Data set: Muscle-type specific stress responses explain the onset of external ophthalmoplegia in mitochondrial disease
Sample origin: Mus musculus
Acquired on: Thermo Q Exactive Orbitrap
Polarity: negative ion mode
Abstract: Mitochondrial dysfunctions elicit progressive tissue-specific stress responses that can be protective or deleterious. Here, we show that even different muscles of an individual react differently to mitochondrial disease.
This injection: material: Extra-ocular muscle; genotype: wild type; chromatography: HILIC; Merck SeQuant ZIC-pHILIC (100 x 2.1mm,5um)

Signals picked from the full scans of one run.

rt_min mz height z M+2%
9.77 808.122 3.8e5 - -
9.77 232.051 3.6e5 - -
9.77 142.999 2.8e5 - -
9.77 152.872 2.8e5 - -
9.77 171.043 2.5e5 - -
9.77 103.040 2.2e5 - -
9.79 129.019 3.5e6 1 -
9.79 319.241 7.0e5 - -
9.79 403.556 6.1e5 2 -
9.79 206.031 4.0e5 - -
9.79 321.238 3.8e5 - -
9.79 234.048 2.7e5 - -
9.79 260.114 2.2e5 - -
9.81 165.041 3.3e6 1 -
9.81 247.040 1.4e6 - -
9.81 70.946 6.4e5 - -
9.81 72.943 4.5e5 - -
9.81 57.034 3.2e5 - -
9.81 246.057 2.8e5 - -
9.81 209.067 2.4e5 - -
9.83 236.078 3.2e5 - -
9.83 291.210 2.7e5 - -
9.83 87.973 2.0e5 - -
9.83 60.968 2.0e5 - -
9.83 99.009 1.6e5 - -
9.85 173.093 1.4e6 - -
9.85 191.067 3.4e5 - -
9.85 274.051 2.7e5 - -
9.85 130.051 1.6e5 - -
9.86 61.005 4.0e6 - -
9.86 129.019 3.6e6 - -
9.86 215.033 3.4e6 - -
9.86 173.009 2.2e6 - -
9.86 60.988 1.7e6 - -
9.86 87.009 1.1e6 - -
9.86 217.030 1.1e6 - -
9.86 179.056 6.9e5 - -
9.86 272.054 6.9e5 - -
9.86 348.087 3.2e5 - -
9.86 96.945 1.9e5 - -
